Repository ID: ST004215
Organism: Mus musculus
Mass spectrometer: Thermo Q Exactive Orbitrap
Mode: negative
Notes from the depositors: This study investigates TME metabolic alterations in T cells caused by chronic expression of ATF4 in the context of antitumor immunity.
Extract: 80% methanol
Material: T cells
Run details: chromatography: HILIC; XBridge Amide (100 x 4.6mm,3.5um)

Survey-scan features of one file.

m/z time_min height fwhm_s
291.156 3.46 1.2e5 7
243.160 3.46 8.2e4 7
267.111 3.46 7.0e4 7
307.204 3.46 4.6e4 7
62.021 3.46 2.7e4 14
159.066 3.49 1.9e5 9
241.181 3.49 9.7e4 14
277.145 3.49 9.0e4 7
311.223 3.49 8.1e4 16
255.088 3.49 6.3e4 9
141.092 3.49 3.9e4 55
201.077 3.49 3.2e4 12
94.981 3.49 3.1e4 37
117.069 3.49 3.0e4 29
109.029 3.49 3.0e4 21
137.044 3.49 2.5e4 17
255.124 3.49 2.2e4 9
453.132 3.52 2.4e5 16
155.108 3.52 2.1e5 9
734.538 3.52 1.8e5 7
171.012 3.52 1.7e5 7
497.167 3.52 1.4e5 9
118.041 3.52 3.9e4 9
249.077 3.52 3.9e4 7
460.161 3.52 2.9e4 14
130.083 3.55 1.7e5 39
219.102 3.55 1.2e5 7
258.153 3.55 9.1e4 7
227.165 3.55 8.6e4 16
147.030 3.55 4.9e4 17
89.030 3.55 2.8e4 12
179.071 3.55 2.4e4 10
449.150 3.57 1.3e5 9
229.144 3.57 7.8e4 10
199.061 3.57 4.0e4 17
130.051 3.60 2.4e5 10
215.129 3.60 1.1e5 9
241.072 3.60 1.1e5 5
145.041 3.60 4.5e4 68
219.087 3.60 4.4e4 8
261.134 3.60 3.1e4 12
191.108 3.60 3.0e4 10
682.595 3.60 2.9e4 24
185.057 3.60 2.8e4 29
213.150 3.63 3.3e5 8
866.597 3.63 2.5e5 7
864.582 3.63 1.4e5 7
89.022 3.63 1.2e5 24
313.238 3.63 9.9e4 17
243.196 3.63 6.0e4 10
289.230 3.63 4.3e4 7
706.639 3.63 4.3e4 10
267.160 3.63 3.7e4 7
143.021 3.63 2.5e4 9
247.118 3.63 2.4e4 9
237.149 3.63 2.2e4 9
143.108 3.66 4.2e5 12
840.583 3.66 3.5e5 7
244.137 3.66 3.1e5 7
868.613 3.66 2.6e5 7
239.033 3.66 1.1e5 5
177.092 3.66 9.0e4 8
223.110 3.66 6.7e4 13
193.051 3.66 6.4e4 7
129.933 3.66 5.3e4 15
283.191 3.66 5.3e4 19
827.601 3.66 4.1e4 7
88.937 3.66 3.9e4 15
184.061 3.66 3.4e4 167
132.057 3.66 2.9e4 7
319.130 3.66 2.6e4 19
180.078 3.66 2.5e4 17
135.051 3.66 2.4e4 9
98.967 3.66 2.1e4 9
844.614 3.69 4.2e5 8
746.516 3.69 3.0e5 7
842.597 3.69 2.3e5 7
207.089 3.69 3.5e4 39
140.072 3.69 3.1e4 152
193.062 3.69 2.6e4 14
156.001 3.69 2.1e4 15
750.550 3.72 3.8e5 8
748.534 3.72 2.9e5 8
130.051 3.72 2.4e5 8
804.617 3.72 1.2e5 8
774.550 3.72 1.1e5 8
804.581 3.72 1.0e5 8
289.121 3.72 9.6e4 7
801.581 3.72 9.5e4 7
315.254 3.72 9.5e4 17
776.556 3.72 4.9e4 7
208.073 3.72 4.8e4 58
257.139 3.72 4.0e4 15
182.046 3.72 3.4e4 20
116.929 3.72 3.1e4 29
213.088 3.72 2.9e4 27
77.016 3.72 1.8e4 12
792.582 3.74 3.6e5 8
738.511 3.74 2.7e5 7
110.976 3.74 2.4e5 5
209.155 3.74 1.5e5 7
141.056 3.74 2.5e4 22
163.051 3.74 2.5e4 18
764.554 3.77 4.1e5 5
126.936 3.77 2.2e5 5
700.532 3.77 2.0e5 5
742.542 3.77 1.9e5 5
128.933 3.77 1.8e5 5
163.076 3.77 1.7e5 12
714.511 3.77 1.2e5 7
199.134 3.77 9.6e4 18
149.024 3.77 7.7e4 41
198.088 3.77 7.0e4 285
267.090 3.77 4.1e4 27
209.093 3.77 3.3e4 37
134.036 3.77 3.1e4 29
270.207 3.80 2.3e5 7
716.527 3.80 2.2e5 7
744.556 3.80 9.6e4 5
285.090 3.80 9.3e4 8
336.128 3.80 9.3e4 7
219.103 3.80 7.6e4 8
265.075 3.80 7.1e4 12
147.030 3.80 5.6e4 39
130.104 3.80 4.8e4 34
112.023 3.80 4.6e4 207
205.087 3.83 4.0e5 7
885.555 3.83 3.3e5 5
392.186 3.83 3.1e5 5
187.134 3.83 2.5e5 10
185.118 3.83 2.1e5 10
115.076 3.83 1.9e5 48
265.108 3.83 1.9e5 8
528.272 3.83 1.8e5 7
173.118 3.83 1.8e5 8
130.082 3.83 1.6e5 22
857.525 3.83 1.5e5 5
861.556 3.83 1.3e5 5
201.113 3.83 1.3e5 13
437.241 3.83 1.3e5 8
788.551 3.83 1.2e5 12
500.278 3.83 1.2e5 7
761.587 3.83 9.9e4 15
835.537 3.83 9.8e4 5
256.155 3.83 9.5e4 5
760.519 3.83 8.0e4 8
287.223 3.83 7.7e4 8
235.097 3.83 7.6e4 7
227.129 3.83 6.5e4 18
227.033 3.83 5.9e4 8
241.144 3.83 5.2e4 20
215.165 3.83 4.4e4 15
211.059 3.83 3.4e4 7
228.160 3.85 3.5e5 10
448.307 3.85 2.1e5 5
597.305 3.85 1.3e5 7
582.379 3.85 1.3e5 7
159.103 3.85 1.0e5 24
580.363 3.85 9.7e4 7
301.158 3.85 9.4e4 7
149.061 3.85 8.0e4 17
258.171 3.85 7.6e4 8
129.052 3.85 6.0e4 20
215.092 3.85 5.7e4 27
129.051 3.85 5.5e4 25
183.103 3.85 5.0e4 31
243.123 3.85 5.0e4 14
201.150 3.85 4.9e4 25
465.145 3.85 4.3e4 7
127.076 3.85 3.2e4 88
281.151 3.85 3.2e4 50
279.135 3.85 2.3e4 22
201.025 3.88 3.2e5 31
217.003 3.88 2.9e5 38
130.051 3.88 2.5e5 12
157.070 3.88 5.3e4 264
130.071 3.88 4.4e4 24
184.010 3.88 3.2e4 7
126.056 3.91 9.6e4 292
141.030 3.91 8.3e4 285
159.030 3.91 3.5e4 176
138.056 3.91 2.9e4 60
145.087 3.94 1.3e5 34
199.098 3.94 5.7e4 41
526.165 3.94 4.6e4 14
170.082 3.94 4.0e4 177
124.051 3.94 3.5e4 36
121.025 3.97 1.2e5 14
117.069 3.97 4.2e4 31
146.082 3.97 4.0e4 62
116.043 3.97 3.4e4 39
711.628 3.97 2.6e4 29
217.119 3.97 2.0e4 10
89.016 3.99 3.6e4 17
89.034 3.99 3.5e4 17
145.062 3.99 2.7e4 43
77.016 3.99 2.4e4 21
180.067 3.99 2.2e4 17
114.020 4.02 2.8e5 269
77.040 4.02 1.4e5 38
156.998 4.02 3.5e4 29
708.654 4.02 3.1e4 27
121.021 4.02 3.1e4 29
201.088 4.02 2.1e4 15
130.082 4.05 2.1e5 36
121.025 4.05 1.6e5 21
219.006 4.05 1.4e5 41
121.033 4.05 1.3e5 21
185.082 4.05 1.1e5 48
203.033 4.05 1.1e5 40
116.068 4.05 6.8e4 49
121.065 4.05 6.6e4 17
198.150 4.05 3.0e4 142
116.105 4.05 2.9e4 86
200.129 4.05 2.9e4 9
845.617 4.05 2.8e4 12
115.004 4.08 2.1e5 12
101.024 4.08 1.8e5 298
139.015 4.08 8.5e4 273
181.072 4.08 3.2e4 29
104.012 4.08 3.0e4 45
167.083 4.08 2.9e4 111
147.012 4.08 2.8e4 7
60.020 4.08 2.6e4 48
116.076 4.11 7.7e4 197
143.970 4.11 3.9e4 36
211.921 4.11 3.3e4 121
751.553 4.11 2.8e4 26
748.533 4.11 2.6e4 24
135.050 4.11 2.6e4 107
119.039 4.11 2.6e4 24
295.807 4.11 2.5e4 69
723.520 4.11 2.5e4 12
165.030 4.11 2.4e4 24
163.051 4.11 2.2e4 12
166.051 4.11 2.0e4 21
130.051 4.14 2.9e5 15
129.931 4.14 1.1e5 19
155.046 4.14 1.1e5 269
88.936 4.14 9.9e4 39
121.169 4.14 9.4e4 19
120.889 4.14 8.5e4 14
356.103 4.14 8.0e4 24
163.015 4.14 4.1e4 106
115.940 4.14 3.8e4 24
222.884 4.14 2.7e4 121
820.605 4.14 2.6e4 15
102.031 4.14 2.5e4 81
142.026 4.14 2.4e4 45
151.088 4.14 2.1e4 10
103.018 4.14 2.0e4 21
124.004 4.17 1.3e5 248
121.035 4.17 1.0e5 24
104.018 4.17 6.5e4 135
120.993 4.17 5.4e4 41
139.088 4.17 3.0e4 114
147.020 4.17 2.8e4 84
139.999 4.17 1.7e4 12
130.047 4.19 7.8e4 63
196.062 4.19 6.7e4 97
121.040 4.19 5.5e4 19
171.056 4.19 3.9e4 59
141.056 4.19 3.3e4 81
130.097 4.19 3.3e4 146
767.548 4.19 3.1e4 36
282.252 4.19 2.2e4 21
124.051 4.22 3.5e4 88
243.062 4.22 2.5e4 31
129.019 4.25 4.3e5 36
146.966 4.25 3.0e5 24
197.808 4.25 2.0e5 28
195.811 4.25 1.5e5 22
100.004 4.25 1.3e5 279
121.025 4.25 1.1e5 35
199.805 4.25 1.1e5 24
214.145 4.25 1.0e5 29
130.128 4.25 7.7e4 26
89.048 4.25 7.3e4 55
116.067 4.25 6.7e4 90
121.066 4.25 5.1e4 36
136.007 4.25 4.3e4 312
109.029 4.25 3.1e4 123
201.802 4.25 2.3e4 16
241.119 4.25 2.1e4 45
157.087 4.28 2.1e5 81
112.004 4.28 1.1e5 250
162.940 4.28 5.6e4 24
202.108 4.28 4.7e4 26
121.037 4.28 4.2e4 31
89.015 4.28 4.2e4 53
121.014 4.28 3.6e4 43
137.044 4.28 2.1e4 26
202.026 4.28 2.1e4 10
78.035 4.28 2.1e4 10
94.030 4.31 2.9e4 80
92.975 4.34 1.7e5 281
106.041 4.34 9.7e4 14
121.026 4.34 7.5e4 28
89.002 4.34 6.8e4 47
94.972 4.34 6.4e4 159
135.921 4.34 4.1e4 17
92.026 4.34 3.5e4 66
119.039 4.34 2.5e4 14
118.030 4.34 2.2e4 30
119.947 4.37 3.8e4 26
172.007 4.37 2.4e4 47
197.057 4.37 2.3e4 29
130.104 4.40 4.1e4 21
132.057 4.40 3.4e4 119
207.051 4.40 2.9e4 140
129.933 4.43 7.8e4 14
88.937 4.43 6.7e4 12
116.203 4.43 6.1e4 26
142.041 4.43 2.8e4 54
156.984 4.43 2.6e4 9
157.197 4.43 2.1e4 17
119.171 4.43 2.1e4 17
125.044 4.43 2.0e4 37
130.051 4.45 2.7e5 9
130.243 4.45 1.8e5 7
130.082 4.45 1.7e5 59
101.061 4.45 1.6e5 148
89.113 4.45 1.4e5 7
125.024 4.45 4.5e4 252
121.041 4.45 3.2e4 80
119.039 4.45 2.5e4 50
172.040 4.45 2.4e4 126
181.098 4.45 2.4e4 36
162.031 4.45 2.2e4 17
179.046 4.45 2.1e4 64
139.004 4.45 1.9e4 10
192.067 4.48 3.5e5 85
140.919 4.48 5.8e4 24
332.059 4.48 3.4e4 74
169.992 4.48 2.0e4 30
120.997 4.48 1.9e4 21
124.048 4.48 1.8e4 45
126.031 4.48 1.7e4 14
80.917 4.51 2.3e5 35
128.018 4.51 7.9e4 52
142.917 4.51 5.0e4 37
200.140 4.51 2.7e4 49
111.056 4.51 2.1e4 43
180.067 4.51 1.8e4 12
78.919 4.54 1.7e5 40
153.103 4.54 1.8e4 14
73.971 4.57 1.9e4 17
130.051 4.60 2.6e5 7
157.051 4.60 7.0e4 100
315.254 4.60 2.3e4 10
178.062 4.60 2.1e4 97
137.044 4.63 1.8e4 24
156.103 4.66 2.2e4 40
184.098 4.66 1.6e4 43
201.077 4.69 2.2e4 35
127.040 4.72 1.5e5 42
89.021 4.72 5.7e4 24
295.140 4.72 2.7e4 137
241.181 4.72 2.6e4 76
209.093 4.72 2.4e4 87
257.162 4.72 2.4e4 24
195.087 4.72 1.9e4 16
173.072 4.72 1.8e4 24
229.098 4.72 1.8e4 16
223.020 4.74 4.9e4 113
176.035 4.74 3.0e4 152
311.295 4.74 2.2e4 12
203.083 4.74 2.1e4 33
194.906 4.74 2.1e4 21
125.072 4.74 1.8e4 57
410.221 4.74 1.8e4 19
181.072 4.77 3.2e4 109
156.984 4.77 2.8e4 16
163.080 4.77 2.3e4 42
198.114 4.77 1.7e4 21
130.051 4.80 3.1e5 12
226.120 4.80 7.6e4 115
240.135 4.80 4.7e4 106
257.114 4.80 4.3e4 147
319.130 4.80 3.2e4 78
193.062 4.80 3.1e4 87
168.030 4.80 3.0e4 133
234.108 4.80 3.0e4 50
204.096 4.80 2.7e4 55
126.039 4.80 2.4e4 88
158.061 4.80 2.2e4 52
141.023 4.80 2.1e4 17
119.039 4.83 2.9e4 54
138.056 4.83 2.7e4 108
141.092 4.83 2.1e4 31
239.103 4.83 2.0e4 52
145.062 4.83 1.9e4 31
164.079 4.83 1.9e4 28
89.022 4.86 1.1e5 31
132.067 4.86 2.0e4 21
130.051 4.89 2.8e5 10
233.104 4.89 2.3e5 82
116.928 4.89 5.9e4 69
116.068 4.89 5.5e4 33
156.997 4.89 3.1e4 52
